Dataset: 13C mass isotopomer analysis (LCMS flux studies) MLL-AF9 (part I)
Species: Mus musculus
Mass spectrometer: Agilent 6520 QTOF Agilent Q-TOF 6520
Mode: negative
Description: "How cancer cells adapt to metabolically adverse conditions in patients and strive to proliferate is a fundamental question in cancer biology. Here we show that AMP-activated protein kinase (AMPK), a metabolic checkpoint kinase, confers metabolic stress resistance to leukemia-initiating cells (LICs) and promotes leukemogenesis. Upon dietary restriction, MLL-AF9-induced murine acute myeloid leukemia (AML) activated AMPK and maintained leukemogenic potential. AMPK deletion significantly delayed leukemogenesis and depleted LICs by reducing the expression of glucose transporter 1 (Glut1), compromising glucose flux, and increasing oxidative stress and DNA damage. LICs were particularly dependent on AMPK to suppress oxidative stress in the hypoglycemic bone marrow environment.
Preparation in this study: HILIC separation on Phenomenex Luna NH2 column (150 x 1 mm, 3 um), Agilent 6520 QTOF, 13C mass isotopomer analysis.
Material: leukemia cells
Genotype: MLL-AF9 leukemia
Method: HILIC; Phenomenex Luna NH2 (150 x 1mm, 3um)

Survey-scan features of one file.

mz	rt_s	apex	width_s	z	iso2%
752.506	201	3.6e3	31	1	-
239.128	201	2.5e3	15	-	-
808.531	201	1.7e3	13	-	-
427.320	201	1.6e3	10	-	-
279.159	202	4.3e3	9	-	-
490.319	202	3.3e3	17	1	-
403.309	203	4.6e3	21	1	-
242.077	203	4.3e3	37	-	-
345.097	203	1.7e3	16	-	-
792.543	203	1.6e3	40	-	-
518.352	203	1.4e3	10	-	-
134.047	204	2.6e3	26	-	-
700.520	204	2.4e3	25	-	-
778.505	204	1.8e3	37	1	-
465.287	204	1.8e3	7	-	-
239.201	204	1.5e3	15	-	-
555.272	205	5.9e3	16	1	-
474.386	205	2.5e3	34	-	-
329.094	205	1.5e3	30	-	-
343.227	205	1.4e3	13	-	-
330.917	205	1.3e3	21	-	-
776.510	206	2.9e3	29	-	-
808.544	206	1.6e3	17	-	-
849.635	206	1.3e3	6	-	-
468.312	206	1.3e3	6	-	-
557.288	206	1.2e3	17	-	-
732.517	207	4.0e3	40	-	-
701.517	207	2.5e3	35	-	-
427.324	207	1.7e3	18	-	-
463.327	207	1.4e3	8	-	-
659.567	208	3.5e3	11	-	-
167.037	208	2.2e3	14	-	-
531.276	208	2.1e3	19	-	-
800.536	208	2.0e3	39	-	-
533.288	209	2.9e3	18	1	-
447.133	209	2.3e3	21	-	-
225.185	209	1.9e3	18	-	-
391.350	209	1.7e3	23	-	-
345.253	209	1.4e3	6	-	-
658.430	209	1.4e3	11	-	-
